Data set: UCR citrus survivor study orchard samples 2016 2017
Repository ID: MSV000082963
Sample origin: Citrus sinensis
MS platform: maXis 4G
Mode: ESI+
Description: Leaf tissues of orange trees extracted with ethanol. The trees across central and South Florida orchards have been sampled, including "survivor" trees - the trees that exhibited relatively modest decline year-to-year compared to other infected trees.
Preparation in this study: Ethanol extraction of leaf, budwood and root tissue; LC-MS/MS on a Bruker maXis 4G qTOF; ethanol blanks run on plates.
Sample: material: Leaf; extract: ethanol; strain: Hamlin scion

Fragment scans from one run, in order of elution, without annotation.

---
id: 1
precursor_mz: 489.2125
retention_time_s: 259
mz: [105.0689, 131.0820, 159.0499, 161.0571, 185.0919, 187.0785, 189.0918, 190.9388, 193.0987, 209.1163, 221.0799, 225.1210, 281.1489, 282.0801, 296.1122, 315.1570, 330.8480, 335.1953, 344.1113, 359.6906, 368.8904, 379.1977, 383.2019, 389.1757, 405.7846, 427.2117, 428.8612, 429.1895, 429.2288, 443.2073, 446.8611, 464.8744, 465.8506, 471.8043, 487.2029, 489.2138]
intensity: [85, 75, 80, 197, 92, 85, 108, 103, 94, 110, 80, 80, 94, 94, 77, 106, 80, 87, 89, 127, 164, 77, 80, 96, 117, 122, 188, 77, 80, 115, 183, 181, 89, 106, 94, 1000]

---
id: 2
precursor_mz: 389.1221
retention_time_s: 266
mz: [169.0123, 177.0028, 181.0680, 184.0692, 195.0956, 197.0077, 198.1008, 219.0216, 221.0958, 230.0924, 245.1125, 263.1410, 264.0930, 269.1512, 274.0643, 283.0026, 292.9084, 306.1140, 325.9753, 327.1537, 330.0256, 336.8843, 340.8661, 341.0586, 346.8662, 350.1216, 354.8893, 355.8289, 359.0750, 360.0694, 363.1431, 363.4376, 374.0867, 374.8721, 375.0971, 389.1247]
intensity: [79, 74, 63, 63, 92, 87, 61, 63, 71, 95, 71, 71, 66, 92, 66, 66, 74, 116, 66, 68, 84, 103, 79, 84, 66, 92, 87, 79, 626, 74, 142, 74, 192, 111, 68, 1000]

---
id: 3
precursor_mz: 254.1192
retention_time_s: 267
mz: [77.0358, 93.0693, 105.0324, 134.9407, 178.0348, 179.0671, 183.0307, 184.9436, 184.9632, 200.9184, 213.9462, 230.9727, 234.9455, 235.1652, 237.2161, 237.9435, 243.0667, 252.1193]
intensity: [120, 120, 1000, 115, 62, 72, 101, 124, 120, 115, 148, 144, 234, 120, 124, 196, 172, 105]

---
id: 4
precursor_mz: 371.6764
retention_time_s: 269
mz: [124.0141, 127.1104, 153.0198, 158.9917, 191.0190, 193.0855, 213.1599, 217.8772, 242.0494, 243.0482, 248.1345, 250.1250, 262.0115, 297.1820, 298.1167, 300.1201, 303.1285, 314.1339, 323.1024, 324.9427, 326.6557, 327.6570, 340.1661, 342.0685, 343.0817, 348.0612, 349.1429, 349.6770, 350.0666, 350.1593, 354.6793, 358.1014, 358.1314, 360.0844, 370.1166, 371.6746]
intensity: [55, 44, 50, 60, 52, 59, 53, 66, 50, 73, 60, 52, 52, 46, 59, 46, 44, 48, 44, 46, 52, 43, 53, 43, 415, 48, 71, 59, 46, 48, 43, 91, 44, 62, 43, 1000]

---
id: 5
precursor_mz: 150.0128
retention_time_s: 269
mz: [83.0574, 105.0329, 108.9813, 116.9831, 117.0293, 118.0648, 122.0190, 123.0437, 128.0594, 131.0122, 131.1332, 132.0066, 146.0331, 150.0152]
intensity: [69, 112, 94, 99, 124, 150, 82, 86, 90, 82, 52, 120, 129, 1000]

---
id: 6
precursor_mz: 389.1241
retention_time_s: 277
mz: [107.0502, 121.0960, 152.0469, 166.1297, 170.0475, 183.0268, 184.9393, 206.8896, 211.0201, 233.9861, 234.0786, 299.9142, 303.0649, 304.2448, 306.9619, 310.0916, 322.9273, 324.8813, 328.3825, 329.8913, 329.9439, 331.9926, 337.9453, 341.0709, 341.8977, 344.3818, 346.9991, 355.9399, 357.0293, 359.0748, 359.8623, 366.1584, 370.1774, 374.1012, 387.2750, 389.1190]
intensity: [119, 100, 110, 110, 114, 100, 132, 192, 132, 142, 105, 365, 164, 105, 105, 119, 169, 114, 155, 164, 123, 110, 123, 119, 187, 105, 100, 151, 137, 671, 119, 146, 155, 343, 137, 1000]

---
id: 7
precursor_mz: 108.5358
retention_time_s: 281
mz: [87.0031, 96.0098, 99.0031]
intensity: [1000, 311, 217]

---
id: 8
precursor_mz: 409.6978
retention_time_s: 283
mz: [79.8903, 121.0997, 130.0426, 130.0643, 149.0104, 187.0692, 191.0436, 197.0590, 226.0432, 229.0863, 233.9941, 277.1511, 286.0218, 292.9177, 309.1660, 309.8914, 310.1604, 310.9242, 319.6706, 325.0873, 331.1303, 338.1637, 339.1615, 350.1483, 353.1275, 358.8632, 370.8848, 371.8844, 378.1530, 380.1483, 385.4568, 388.8924, 395.7086, 396.0396, 407.2112, 409.6976]
intensity: [24, 21, 16, 172, 18, 25, 17, 17, 21, 25, 28, 19, 18, 23, 17, 19, 16, 26, 16, 23, 17, 19, 35, 23, 19, 25, 40, 21, 23, 24, 21, 19, 77, 18, 20, 1000]

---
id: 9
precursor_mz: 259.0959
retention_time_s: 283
mz: [145.0352, 159.0542, 161.0544, 171.0804, 177.0508, 185.0212, 188.0475, 189.0123, 189.0466, 190.0605, 198.0716, 199.0716, 201.0140, 201.0570, 202.0666, 205.0459, 213.0522, 217.0435, 218.0732, 227.0683, 228.9601, 229.0481, 230.0575, 231.1220, 234.9485, 235.9515, 236.9398, 237.0592, 238.9141, 239.9550, 242.0433, 243.0640, 243.0925, 244.0779, 252.9545, 259.0979]
intensity: [23, 26, 67, 24, 21, 23, 21, 22, 21, 64, 21, 29, 21, 57, 27, 61, 25, 50, 23, 90, 23, 275, 63, 26, 68, 31, 29, 29, 30, 26, 24, 49, 28, 61, 101, 1000]

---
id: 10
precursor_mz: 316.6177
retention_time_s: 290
mz: [95.0519, 149.0569, 251.0895, 260.0913, 264.0818, 273.0911, 282.0947, 294.1053, 295.1034, 315.0844]
intensity: [55, 92, 45, 56, 46, 73, 1000, 152, 47, 81]

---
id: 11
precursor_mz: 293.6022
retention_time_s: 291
mz: [115.0766, 142.0787, 143.0817, 172.1121, 175.0908, 175.1279, 194.0867, 203.0815, 206.0223, 213.0600, 215.0819, 228.9256, 231.9035, 235.0831, 237.0780, 237.1038, 243.0775, 245.9044, 246.1973, 250.9391, 252.0683, 252.1475, 261.7614, 261.9166, 265.7029, 267.0916, 267.1681, 268.9436, 269.0760, 271.9132, 272.0340, 272.0994, 273.1595, 274.1348, 282.0926, 286.0219]
intensity: [182, 236, 236, 245, 200, 400, 245, 245, 236, 264, 191, 182, 318, 209, 309, 236, 273, 227, 309, 209, 455, 364, 191, 218, 218, 382, 182, 191, 282, 227, 191, 327, 191, 182, 1000, 209]

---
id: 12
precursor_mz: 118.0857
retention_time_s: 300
mz: [117.5386, 118.0053, 118.0858]
intensity: [130, 67, 1000]

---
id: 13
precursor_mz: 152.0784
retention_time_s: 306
mz: [100.0013, 107.0826, 108.0370, 108.9193, 111.0503, 118.0572, 123.0444, 128.0184, 129.0614, 130.0027, 130.0649, 134.0557, 137.0531, 138.0686, 141.0713, 146.0310, 150.0760, 152.0766]
intensity: [239, 167, 210, 181, 239, 87, 217, 304, 464, 174, 181, 145, 232, 420, 674, 254, 1000, 457]

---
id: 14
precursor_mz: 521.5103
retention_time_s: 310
mz: [163.1507, 168.9873, 180.1010, 214.0937, 262.8849, 281.0747, 290.0075, 338.9295, 349.9039, 360.8447, 362.0738, 363.0997, 403.7028, 404.3468, 405.8856, 429.8459, 433.9983, 438.2433, 451.4848, 452.5066, 456.8301, 465.0768, 466.9950, 473.1352, 473.2931, 486.4641, 492.8184, 498.4953, 498.9713, 499.4901, 501.9804, 506.9389, 507.4355, 507.4964, 516.5009, 519.0065]
intensity: [117, 149, 144, 117, 122, 135, 135, 122, 225, 171, 126, 135, 171, 131, 180, 149, 158, 203, 131, 153, 153, 158, 149, 126, 131, 122, 135, 522, 162, 153, 153, 126, 153, 1000, 225, 140]

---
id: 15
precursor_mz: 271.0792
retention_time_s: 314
mz: [98.9876, 136.0129, 169.0337, 181.0140, 184.0114, 187.1716, 189.0078, 190.0216, 204.0045, 204.0227, 213.0245, 215.0220, 220.0320, 223.0260, 223.9907, 227.0616, 228.0468, 230.0250, 230.9310, 232.0235, 232.9333, 233.0381, 234.0346, 236.0100, 238.1585, 241.0527, 241.2464, 242.0422, 251.0458, 252.0135, 252.0610, 257.0000, 258.0679, 268.0507, 269.0787, 271.0784]
intensity: [102, 88, 123, 253, 105, 144, 91, 91, 112, 102, 249, 116, 123, 105, 95, 123, 112, 123, 98, 116, 116, 1000, 158, 91, 123, 200, 119, 516, 351, 88, 628, 105, 109, 98, 91, 396]

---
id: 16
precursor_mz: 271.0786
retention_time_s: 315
mz: [149.0585, 172.0071, 185.0255, 203.0121, 212.0105, 212.0283, 213.0370, 223.0316, 227.0368, 227.0590, 229.0868, 232.0836, 233.0403, 234.0480, 240.2369, 241.0459, 242.0432, 244.0268, 251.0423, 251.9821, 252.0557, 256.2592, 257.0650, 257.9763, 259.0504, 259.8186, 260.0472, 260.0699, 263.0377, 269.0784, 269.2081]
intensity: [107, 123, 123, 107, 123, 259, 123, 123, 185, 111, 99, 103, 1000, 111, 99, 103, 206, 132, 375, 181, 444, 99, 185, 107, 95, 152, 119, 161, 95, 342, 111]

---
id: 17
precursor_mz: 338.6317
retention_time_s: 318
mz: [81.0324, 98.9751, 116.9852, 134.9973, 135.0819, 139.9940, 145.1002, 153.0049, 155.0575, 158.0127, 165.0704, 176.0236, 195.0248, 199.1087, 211.0876, 216.1117, 217.1211, 220.0920, 225.0902, 225.1312, 228.0928, 229.1013, 234.0923, 239.0707, 243.1007, 252.1015, 267.1093, 273.1081, 282.0909, 285.0793, 304.0945, 309.0791, 310.0942, 313.0700, 327.0873, 337.1060]
intensity: [218, 731, 562, 253, 161, 140, 102, 197, 118, 316, 175, 528, 107, 114, 149, 326, 135, 107, 142, 105, 156, 233, 972, 121, 230, 177, 170, 400, 277, 219, 154, 156, 149, 435, 174, 1000]

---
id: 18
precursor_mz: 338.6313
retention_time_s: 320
mz: [98.9746, 116.9851, 134.9975, 135.0798, 140.0000, 155.0529, 158.0129, 171.0205, 173.0983, 176.0262, 188.1193, 191.0728, 197.0986, 200.0654, 203.0887, 211.0859, 215.0609, 216.1165, 219.0790, 220.0922, 225.0890, 229.0949, 234.0893, 241.0963, 243.0931, 252.0959, 256.0874, 264.1025, 268.1125, 273.1049, 274.0984, 280.1424, 282.1052, 295.1075, 304.1029, 337.1033]
intensity: [417, 275, 292, 86, 130, 153, 78, 78, 89, 132, 83, 94, 108, 94, 76, 84, 130, 116, 150, 123, 135, 111, 410, 76, 138, 83, 86, 86, 81, 138, 86, 94, 74, 74, 150, 1000]

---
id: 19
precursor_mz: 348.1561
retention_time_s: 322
mz: [84.9584, 105.0315, 119.0847, 122.0938, 201.0456, 217.2773, 222.0745, 229.0955, 231.0996, 232.1141, 251.0712, 269.0805, 269.9324, 282.0304, 286.9678, 287.0728, 287.1241, 295.0692, 296.8670, 300.9266, 313.1021, 315.0765, 318.0583, 319.0629, 324.0180, 330.0979, 331.0403, 331.2739, 337.0483, 338.0989, 339.0317, 346.0553, 346.1012, 348.1605]
intensity: [60, 84, 57, 65, 67, 30, 50, 87, 45, 92, 107, 62, 87, 107, 42, 37, 69, 37, 62, 77, 50, 55, 74, 55, 87, 69, 47, 52, 77, 67, 55, 50, 184, 1000]

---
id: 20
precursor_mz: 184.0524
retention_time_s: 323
mz: [131.9706, 143.0196, 147.0352, 152.0273, 155.0830, 156.1416, 161.0331, 163.9150, 165.0730, 169.0667, 170.0414, 171.0493, 174.0615, 176.7844, 178.0564, 179.0461, 180.0443, 182.0138, 182.0509, 184.0557]
intensity: [42, 70, 44, 98, 82, 63, 122, 49, 48, 47, 761, 98, 45, 47, 47, 1000, 54, 48, 377, 42]

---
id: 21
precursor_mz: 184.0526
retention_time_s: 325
mz: [84.9591, 113.9622, 128.0587, 129.0700, 131.9723, 137.0079, 139.0012, 140.0421, 142.9765, 143.0184, 148.0443, 152.0298, 152.0623, 155.0845, 159.9657, 161.0359, 164.0479, 165.8493, 169.0666, 170.0423, 173.0437, 174.9844, 179.0473, 180.0501, 180.1634, 181.0322, 181.7871, 182.0510, 184.0564]
intensity: [53, 112, 65, 48, 76, 53, 49, 53, 63, 46, 63, 51, 61, 82, 97, 413, 63, 61, 44, 1000, 61, 42, 610, 51, 61, 67, 57, 483, 213]

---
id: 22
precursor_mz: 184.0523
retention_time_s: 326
mz: [128.0639, 131.9751, 136.9544, 152.0297, 153.0221, 155.0878, 156.1402, 159.9675, 160.0169, 161.0361, 163.0537, 166.0771, 170.0053, 170.0417, 170.1897, 171.1103, 171.2042, 172.0263, 174.9674, 175.0544, 179.0446, 180.0429, 181.0109, 182.0509, 184.0519]
intensity: [45, 73, 50, 144, 65, 129, 58, 127, 41, 498, 53, 41, 61, 1000, 43, 41, 48, 63, 51, 76, 334, 56, 63, 283, 98]

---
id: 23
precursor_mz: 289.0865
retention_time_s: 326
mz: [155.0862, 175.0402, 211.0732, 213.0542, 229.0862, 251.0668, 257.0647, 266.0710, 269.0791, 275.0751, 276.0787, 285.0504, 287.0833]
intensity: [41, 73, 65, 50, 262, 129, 253, 646, 67, 1000, 56, 58, 74]

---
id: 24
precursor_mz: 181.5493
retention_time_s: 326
mz: [115.0282, 123.0811, 128.0585, 131.9738, 141.9817, 152.0289, 153.0729, 155.0559, 157.0612, 159.9564, 161.0126, 161.0347, 161.1744, 168.0506, 170.0408, 171.0730, 179.0147, 179.0437]
intensity: [155, 117, 102, 117, 107, 189, 87, 53, 121, 131, 107, 685, 146, 131, 1000, 112, 136, 311]

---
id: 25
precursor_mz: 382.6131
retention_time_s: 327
mz: [175.0383, 211.0751, 229.0867, 248.0602, 257.0655, 266.0705, 275.0727, 285.0454, 303.0539, 321.0648, 362.1017, 371.1052, 372.1052, 380.1095]
intensity: [91, 83, 125, 58, 220, 539, 331, 62, 216, 45, 127, 1000, 62, 317]

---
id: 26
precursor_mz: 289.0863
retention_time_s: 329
mz: [170.0389, 175.0393, 211.0732, 229.0846, 251.0682, 257.0660, 266.0700, 267.0767, 275.0753, 276.0781, 278.0791, 284.0818, 285.0401, 287.0828]
intensity: [45, 59, 59, 212, 78, 272, 668, 64, 1000, 86, 55, 42, 75, 45]

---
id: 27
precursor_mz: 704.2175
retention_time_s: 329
mz: [229.0846, 251.0676, 252.0712, 257.0656, 266.0700, 269.0782, 275.0742, 285.0434, 303.0569, 362.0992, 371.1050, 372.1025, 380.1084, 476.1398, 477.1412, 479.1447, 480.1510]
intensity: [85, 991, 86, 191, 290, 294, 115, 49, 62, 165, 647, 124, 230, 1000, 212, 302, 50]

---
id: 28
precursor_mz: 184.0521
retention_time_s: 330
mz: [97.9667, 113.9625, 115.0318, 118.9391, 129.0675, 131.9736, 133.0414, 134.0166, 140.0128, 141.9544, 143.0269, 152.0319, 155.0845, 159.0126, 159.9696, 160.8891, 160.9768, 161.0366, 161.1345, 162.0420, 165.0758, 169.9870, 170.0396, 170.2122, 171.0472, 171.0838, 172.1702, 174.9880, 179.0463, 181.0418, 182.0493, 184.0500]
intensity: [40, 89, 40, 40, 45, 47, 44, 47, 44, 45, 54, 176, 73, 51, 99, 71, 42, 702, 57, 63, 42, 61, 1000, 40, 47, 49, 40, 42, 254, 54, 146, 85]

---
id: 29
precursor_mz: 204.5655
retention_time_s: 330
mz: [115.9614, 118.0416, 126.9493, 128.0544, 128.9488, 130.1457, 136.9968, 139.9826, 143.0008, 144.9893, 149.9899, 159.0331, 160.0170, 160.0558, 161.0338, 164.0170, 169.0205, 170.0097, 170.0443, 170.2044, 172.0003, 172.0317, 173.0408, 179.0482, 181.0514, 182.0455, 185.0613, 190.8442, 192.0414, 193.0610, 199.9550, 202.0645]
intensity: [142, 155, 129, 155, 239, 129, 155, 142, 239, 168, 187, 206, 606, 142, 348, 194, 142, 161, 955, 155, 206, 232, 213, 329, 135, 323, 329, 135, 1000, 174, 232, 168]

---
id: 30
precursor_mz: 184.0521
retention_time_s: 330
mz: [97.9696, 102.9747, 113.9602, 118.9420, 128.0614, 133.0424, 133.9819, 138.9529, 142.9875, 143.9849, 149.0311, 152.0323, 152.9537, 154.0374, 155.0878, 159.9663, 161.0358, 161.1010, 162.0086, 164.0656, 164.1617, 169.0485, 169.0678, 170.0131, 170.0419, 170.0791, 173.0521, 175.0399, 178.9865, 179.0486, 180.0110, 182.0508, 184.0524]
intensity: [59, 69, 106, 52, 190, 131, 143, 52, 153, 59, 62, 249, 62, 86, 116, 148, 980, 62, 62, 62, 74, 42, 79, 133, 1000, 64, 99, 47, 52, 585, 57, 99, 109]

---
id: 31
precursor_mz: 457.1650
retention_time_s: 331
mz: [159.0482, 161.1337, 171.1190, 175.0366, 176.0390, 177.0097, 187.0390, 187.0760, 192.0533, 193.0897, 213.0475, 229.0855, 230.0855, 253.0474, 266.0731, 269.1920, 283.0750, 318.8144, 320.8685, 329.9092, 337.2265, 362.0978, 362.9908, 365.3665, 369.3625, 391.3507, 392.4661, 402.9579, 425.0818, 436.4301, 437.8318, 440.1179, 443.4641, 447.2894, 455.1342, 455.1987]
intensity: [131, 107, 100, 179, 124, 82, 189, 141, 79, 79, 96, 1000, 124, 86, 110, 93, 131, 89, 93, 117, 89, 161, 120, 93, 113, 86, 100, 168, 89, 89, 82, 172, 103, 86, 289, 151]

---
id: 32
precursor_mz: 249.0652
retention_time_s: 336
mz: [104.9628, 153.0695, 159.0492, 173.1334, 179.0168, 184.0443, 184.0957, 188.0197, 192.9144, 195.0531, 198.0319, 207.0718, 208.0291, 212.8966, 219.0329, 226.0434, 227.0922, 230.0472, 235.0602, 238.0564, 247.0610]
intensity: [229, 265, 265, 301, 349, 229, 193, 385, 241, 325, 410, 374, 313, 241, 398, 398, 349, 325, 566, 1000, 289]

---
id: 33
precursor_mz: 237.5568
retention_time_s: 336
mz: [84.9577, 97.0653, 154.9626, 161.9583, 165.0539, 172.9551, 188.0246, 196.0095, 197.0249, 210.0445, 212.9301, 214.9244, 218.0374, 219.0380, 222.0306, 222.9084, 226.0421, 230.0537, 235.0528]
intensity: [279, 337, 221, 372, 221, 349, 256, 128, 768, 198, 233, 209, 314, 1000, 395, 209, 837, 372, 826]

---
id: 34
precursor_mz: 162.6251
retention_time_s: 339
mz: [84.9591, 106.9639, 119.0612, 120.0819, 122.0961, 126.0787, 127.0719, 131.0619, 133.9566, 134.0977, 137.1101, 141.0946, 144.1030, 147.0903, 148.1149, 149.1101]
intensity: [533, 271, 729, 785, 477, 336, 383, 243, 206, 523, 196, 1000, 234, 701, 402, 832]

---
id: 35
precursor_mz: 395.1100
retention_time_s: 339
mz: [176.1057, 195.0340, 288.0792, 299.9922, 303.1150, 303.8592, 316.9120, 347.0726, 349.0495, 349.0800, 354.8959, 356.0060, 365.0622, 366.0656, 370.8746, 372.9106, 380.0843, 387.0910, 390.9196, 393.2018, 395.1116]
intensity: [11, 11, 12, 15, 13, 15, 13, 13, 11, 14, 17, 13, 248, 66, 10, 14, 57, 15, 15, 15, 1000]

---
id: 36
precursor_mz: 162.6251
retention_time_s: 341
mz: [106.0625, 118.0356, 119.0538, 128.8531, 131.0589, 133.9714, 137.0988, 141.0948, 142.9758, 145.0178, 145.0855, 147.0443, 149.1121, 150.0250, 159.0865]
intensity: [210, 194, 153, 258, 282, 258, 202, 1000, 250, 161, 177, 194, 266, 153, 177]

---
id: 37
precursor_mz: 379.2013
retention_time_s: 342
mz: [111.0437, 120.0418, 125.0481, 148.0733, 177.0553, 199.1320, 203.0676, 205.0003, 205.0238, 213.0764, 225.1041, 226.1005, 230.0812, 239.1194, 240.1298, 249.0857, 253.1358, 307.1505, 308.8943, 317.8878, 326.8396, 329.9026, 331.8842, 332.8652, 334.0324, 335.1472, 336.8834, 350.0949, 350.1616, 351.1656, 359.8775, 362.0856, 364.8668, 369.2142, 377.2101, 379.2009]
intensity: [48, 100, 15, 26, 17, 18, 21, 16, 20, 22, 117, 33, 47, 53, 58, 21, 22, 16, 17, 17, 20, 25, 16, 21, 15, 18, 22, 23, 38, 46, 25, 16, 17, 26, 19, 1000]

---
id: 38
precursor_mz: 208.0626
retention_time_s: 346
mz: [105.0365, 114.9719, 125.0083, 153.1278, 154.0767, 156.0265, 158.0166, 162.0045, 163.0162, 167.0257, 170.0202, 176.0405, 183.0820, 184.9709, 185.0472, 185.2107, 190.2106, 193.9726, 194.0527, 196.0956, 196.7651, 197.0565, 199.0562, 201.0536, 205.0201, 206.0578, 208.0630]
intensity: [55, 66, 58, 67, 41, 46, 44, 47, 49, 69, 44, 154, 43, 83, 1000, 41, 41, 55, 471, 52, 46, 161, 130, 44, 55, 72, 179]

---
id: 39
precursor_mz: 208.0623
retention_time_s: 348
mz: [84.9617, 113.9900, 140.0154, 143.0718, 143.9945, 144.0203, 155.0876, 156.0280, 159.1545, 161.0167, 167.0348, 171.0437, 171.0897, 176.0486, 181.0661, 184.9659, 185.0204, 185.0473, 191.2356, 192.0341, 194.0499, 197.0492, 198.0620, 199.0591, 200.0469, 206.0572, 208.0607]
intensity: [104, 40, 45, 40, 43, 45, 71, 79, 40, 77, 62, 40, 40, 53, 45, 87, 74, 1000, 49, 52, 699, 110, 66, 107, 81, 42, 412]

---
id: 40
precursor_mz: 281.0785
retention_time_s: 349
mz: [109.0662, 136.0489, 148.0329, 175.0357, 181.0867, 194.0196, 196.1064, 205.0963, 207.1050, 220.1139, 220.9331, 224.0990, 233.9912, 238.1578, 248.0420, 251.0799, 251.1324, 259.0678, 259.1140, 260.0638, 270.1171, 281.0797]
intensity: [15, 9, 10, 10, 71, 17, 25, 18, 10, 10, 19, 20, 11, 14, 12, 9, 16, 8, 9, 15, 14, 1000]
